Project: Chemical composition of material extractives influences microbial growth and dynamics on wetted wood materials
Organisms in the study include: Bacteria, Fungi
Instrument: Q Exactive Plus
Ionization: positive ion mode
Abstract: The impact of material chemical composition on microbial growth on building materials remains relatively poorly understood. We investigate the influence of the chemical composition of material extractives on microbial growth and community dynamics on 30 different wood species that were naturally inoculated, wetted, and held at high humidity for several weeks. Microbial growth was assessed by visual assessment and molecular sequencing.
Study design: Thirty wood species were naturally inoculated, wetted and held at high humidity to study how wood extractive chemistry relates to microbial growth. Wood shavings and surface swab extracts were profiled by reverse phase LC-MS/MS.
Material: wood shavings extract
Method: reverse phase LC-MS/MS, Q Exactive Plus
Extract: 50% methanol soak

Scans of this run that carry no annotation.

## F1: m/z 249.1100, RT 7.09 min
Abundant (>30%): [249.1116	161.0958]
Less abundant (10-30%): [118.0775]
Low abundance (<10%): [204.0779	189.0907	187.0746	176.1192	162.0995	160.1244	159.0804]

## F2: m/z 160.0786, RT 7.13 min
Abundant (>30%): [118.0317	113.9636	92.0525	75.0260]
Less abundant (10-30%): [141.9585	136.0424	133.0647	97.9687	72.9370]
Low abundance (<10%): [56.9424]

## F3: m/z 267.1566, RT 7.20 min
Abundant (>30%): [267.1561	249.1115	195.1010]
Less abundant (10-30%): [204.0780	187.0751	177.0908	161.0960	159.0803	131.0852	98.9840]

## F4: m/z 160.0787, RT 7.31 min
Abundant (>30%): [118.0317	113.9636	92.0525	75.0260]
Less abundant (10-30%): [141.9582	136.0424	133.0647	97.9686	74.0420	72.9371]

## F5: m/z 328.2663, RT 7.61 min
Abundant (>30%): [98.9841	75.0260]
Less abundant (10-30%): [286.2193	117.0730]
Low abundance (<10%): [304.2327	251.0370	241.0141	218.8674	137.0592	93.0364]

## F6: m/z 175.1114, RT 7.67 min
Abundant (>30%): [149.0232]
Less abundant (10-30%): [128.9508	118.0317	96.9609	75.0260]
Low abundance (<10%): [150.0265	135.9452	117.9347	113.9637	95.0854]

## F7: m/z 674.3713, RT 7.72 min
Abundant (>30%): [366.2621]
Less abundant (10-30%): [348.2533	85.0282	75.0258]
Low abundance (<10%): [509.5208	367.2656	330.2432	320.7598	145.0498	97.0281]

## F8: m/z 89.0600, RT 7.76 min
Abundant (>30%): [61.0287]
Less abundant (10-30%): [72.0443	70.0650]
Low abundance (<10%): [72.0807]

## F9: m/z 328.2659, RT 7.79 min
Abundant (>30%): [98.9840	75.0259]
Less abundant (10-30%): [117.0725]
Low abundance (<10%): [304.2298	286.2186	231.0313	93.0365]

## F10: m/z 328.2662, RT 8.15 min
Abundant (>30%): [98.9840	75.0259]
Less abundant (10-30%): [287.0794	213.0433]
Low abundance (<10%): [286.2193	283.1216	231.0535	137.0589	117.0724	93.0362]

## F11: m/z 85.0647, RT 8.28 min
Abundant (>30%): [85.0645]
Less abundant (10-30%): [67.0540	67.0467	67.0163	55.9187	52.0755]

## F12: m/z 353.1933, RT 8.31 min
Abundant (>30%): [353.1924]
Less abundant (10-30%): [245.1388	209.1165]
Low abundance (<10%): [305.8542	261.9901	227.1275	139.1126	139.0393	131.0487	121.1008]

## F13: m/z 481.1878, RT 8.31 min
Abundant (>30%): [137.0593]
Less abundant (10-30%): [297.1117	265.0841]
Low abundance (<10%): [267.1553	169.1237	163.0735	79.9519	56.9113]

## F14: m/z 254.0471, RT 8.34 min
Abundant (>30%): [231.0310	213.0204	179.0697	147.0437]
Less abundant (10-30%): [211.0056	185.0257	180.0734	161.0594	151.0386	133.0647]

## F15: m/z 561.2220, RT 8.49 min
Abundant (>30%): [387.1320	231.0536	213.0430]
Low abundance (<10%): [388.1350	249.0627	247.0272	245.0702	229.0148	214.0472	195.0321]

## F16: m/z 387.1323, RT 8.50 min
Abundant (>30%): [247.0260	231.0536	229.0154	213.0430]
Less abundant (10-30%): [195.0328]
Low abundance (<10%): [261.0422	231.0321	227.0197	214.0284	213.0224]

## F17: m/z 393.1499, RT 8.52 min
Abundant (>30%): [355.1324	219.0606]
Less abundant (10-30%): [356.1378	237.0707	150.0266	149.0235]
Low abundance (<10%): [373.1443	311.1428	179.0699	137.0598]

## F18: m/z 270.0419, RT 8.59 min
Abundant (>30%): [247.0259	229.0153]
Less abundant (10-30%): [211.0044]
Low abundance (<10%): [261.0424	251.1242	248.0287	235.0960	230.0182	217.0863	211.0754]

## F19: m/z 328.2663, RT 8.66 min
Abundant (>30%): [98.9841	75.0261]
Less abundant (10-30%): [117.0731]
Low abundance (<10%): [310.2359	286.2188	211.0637	137.0596	79.0540]

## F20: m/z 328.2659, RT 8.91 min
Abundant (>30%): [98.9840	75.0259]
Less abundant (10-30%): [286.2195	241.0742	193.0497	175.0390	137.0594]
Low abundance (<10%): [311.0915	117.0726	93.0363]

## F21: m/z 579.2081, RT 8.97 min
Abundant (>30%): [299.0564	261.0416	243.0310]
Less abundant (10-30%): [317.0666	316.0607	286.0497	219.1008]
Low abundance (<10%): [287.0554	244.0344	198.0331]

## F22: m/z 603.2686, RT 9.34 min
Abundant (>30%): [415.1633	245.0692	227.0586]
Low abundance (<10%): [416.1671	397.1551	263.0799	259.0846	246.0723	228.0621	209.0482]

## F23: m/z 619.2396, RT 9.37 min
Abundant (>30%): [261.0415	243.0309]
Less abundant (10-30%): [431.1352	413.1251]
Low abundance (<10%): [275.0577	262.0440	244.0341	242.0343]

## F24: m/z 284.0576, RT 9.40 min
Abundant (>30%): [261.0414	253.0857	243.0311]
Less abundant (10-30%): [225.0206	221.0585	161.0592]
Low abundance (<10%): [225.0911	187.0051	161.0961	119.0856]

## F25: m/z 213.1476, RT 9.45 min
Abundant (>30%): [213.1460	149.0955	131.0853	121.1009	109.1010	107.0852	95.0853	93.0696	81.0699	67.0543]

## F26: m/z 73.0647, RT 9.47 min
Abundant (>30%): [73.0645]
Less abundant (10-30%): [57.1514	56.0495]

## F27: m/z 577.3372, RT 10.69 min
Abundant (>30%): [275.1257]
Less abundant (10-30%): [261.1086	219.0996]
Low abundance (<10%): [424.9861	361.1958	336.2185	335.2189	161.8583	157.8497	149.0995]

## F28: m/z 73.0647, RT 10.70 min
Abundant (>30%): [73.0647]
Low abundance (<10%): [57.1589]

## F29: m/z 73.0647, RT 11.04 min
Abundant (>30%): [73.0645]
Less abundant (10-30%): [52.8532]

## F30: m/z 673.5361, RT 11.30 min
Abundant (>30%): [117.0729	75.0260]
Less abundant (10-30%): [328.2657	286.2195]
Low abundance (<10%): [304.2296	93.0363	89.0415]

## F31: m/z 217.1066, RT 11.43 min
Abundant (>30%): [217.1051	173.0809	155.0699	111.0438]
Less abundant (10-30%): [69.0699]
Low abundance (<10%): [129.0537	111.1165	101.0597	85.1005	83.0489]

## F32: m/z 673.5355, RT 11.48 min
Abundant (>30%): [75.0260]
Less abundant (10-30%): [286.2193	117.0728]
Low abundance (<10%): [328.2658	304.2292	93.0366	89.0415	76.0253]

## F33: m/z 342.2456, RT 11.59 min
Abundant (>30%): [301.1409	75.0260]
Low abundance (<10%): [154.0019	117.0728	97.9186	93.0364	60.0785]

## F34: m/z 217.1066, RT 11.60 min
Abundant (>30%): [217.1050	173.0806	155.0700]
Less abundant (10-30%): [111.0438]
Low abundance (<10%): [188.8278	172.9976	109.1013	101.0593	83.0489	69.0699]

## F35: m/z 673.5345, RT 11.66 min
Abundant (>30%): [117.0729	75.0260]
Less abundant (10-30%): [286.2193]
Low abundance (<10%): [328.2661	304.2297	93.0364	89.0416]

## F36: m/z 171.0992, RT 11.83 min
Abundant (>30%): [171.0989]
Less abundant (10-30%): [89.0707]
Low abundance (<10%): [125.0960	107.0844	83.0852	72.0443	62.0921	50.9733]

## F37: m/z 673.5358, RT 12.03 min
Abundant (>30%): [117.0729	75.0260]
Less abundant (10-30%): [286.2193]
Low abundance (<10%): [328.2652	304.2300	93.0367	89.0416]

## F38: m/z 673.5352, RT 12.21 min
Abundant (>30%): [117.0729	75.0260]
Less abundant (10-30%): [286.2191]
Low abundance (<10%): [328.2652	304.2296	93.0365	89.0418]

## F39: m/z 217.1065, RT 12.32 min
Abundant (>30%): [217.1041	173.0807	155.0702]
Less abundant (10-30%): [111.0441]

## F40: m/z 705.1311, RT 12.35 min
Abundant (>30%): [117.0727	75.0260]
Less abundant (10-30%): [286.2200]
Low abundance (<10%): [328.2667	304.2311	287.2244	227.1822	226.1795	93.0364	76.0256]

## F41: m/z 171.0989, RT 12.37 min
Abundant (>30%): [171.0991]
Less abundant (10-30%): [89.0707]
Low abundance (<10%): [72.0442	71.8907	52.0001]

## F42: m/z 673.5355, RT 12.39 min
Abundant (>30%): [117.0728	75.0260]
Less abundant (10-30%): [304.2292	286.2189]
Low abundance (<10%): [328.2658	287.2225	93.0366	89.0415]

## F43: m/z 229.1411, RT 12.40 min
Abundant (>30%): [229.1404]
Less abundant (10-30%): [187.2247]
Low abundance (<10%): [209.2041	73.0449]

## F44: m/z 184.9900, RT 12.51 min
Abundant (>30%): [167.0997	143.0634]
Less abundant (10-30%): [75.0260	69.0447]
Low abundance (<10%): [169.0787	168.1021	99.9688]

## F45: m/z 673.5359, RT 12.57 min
Abundant (>30%): [117.0728	75.0260]
Less abundant (10-30%): [286.2192]
Low abundance (<10%): [328.2655	304.2293	93.0366	89.0415	76.0255]

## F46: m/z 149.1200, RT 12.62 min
Abundant (>30%): [73.0647	59.0493]
Less abundant (10-30%): [121.0285]
Low abundance (<10%): [108.1330]

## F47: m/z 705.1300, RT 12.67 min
Abundant (>30%): [117.0729	75.0260]
Less abundant (10-30%): [328.2663]
Low abundance (<10%): [367.1234	304.2276	286.2197	230.2097	226.1795	93.0365	76.0255]

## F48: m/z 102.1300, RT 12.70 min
Abundant (>30%): [102.1275]
Less abundant (10-30%): [74.0962	59.0604]

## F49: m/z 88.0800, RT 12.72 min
Abundant (>30%): [70.0650]
Less abundant (10-30%): [79.9296]

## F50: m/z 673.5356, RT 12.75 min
Abundant (>30%): [117.0729	75.0260]
Less abundant (10-30%): [286.2191]
Low abundance (<10%): [328.2657	304.2299	287.2238	93.0365	89.0417]

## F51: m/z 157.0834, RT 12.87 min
Abundant (>30%): [157.0833]
Low abundance (<10%): [95.9581	82.5574	82.4869	79.9047	51.8833]

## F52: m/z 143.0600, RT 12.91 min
Abundant (>30%): [143.0637	69.0445]
Less abundant (10-30%): [95.6745	75.0258]
Low abundance (<10%): [63.7557	63.2663	51.8231]

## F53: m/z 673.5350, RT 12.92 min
Abundant (>30%): [117.0729	75.0260]
Less abundant (10-30%): [304.2299	286.2191]
Low abundance (<10%): [328.2664	93.0365	89.0418]

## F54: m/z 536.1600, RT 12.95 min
Abundant (>30%): [299.0623	281.0506	149.0447]
Less abundant (10-30%): [344.9769	221.0849	73.0466]
Low abundance (<10%): [341.0163	326.9652	282.0537	223.0636]

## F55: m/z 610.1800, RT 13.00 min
Abundant (>30%): [355.0689	285.0094	281.0508	268.9785	221.0842	149.0446	73.0467]
Less abundant (10-30%): [356.0687	299.0619	239.0954]

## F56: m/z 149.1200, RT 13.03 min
Abundant (>30%): [73.0647	59.0493]
Less abundant (10-30%): [121.0282]
Low abundance (<10%): [113.9118]

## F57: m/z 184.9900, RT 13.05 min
Abundant (>30%): [167.0997	143.0635]
Less abundant (10-30%): [169.0789	75.0262	69.0448]
Low abundance (<10%): [99.9691]

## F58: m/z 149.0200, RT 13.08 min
Abundant (>30%): [149.0233	73.0647	59.0493]
Low abundance (<10%): [121.0282]

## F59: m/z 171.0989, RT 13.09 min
Abundant (>30%): [171.0990]
Less abundant (10-30%): [72.0441]
Low abundance (<10%): [131.8459	81.0704	80.0403]

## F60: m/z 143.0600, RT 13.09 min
Abundant (>30%): [143.0635	69.0446]
Less abundant (10-30%): [75.0260]
Low abundance (<10%): [132.9894]
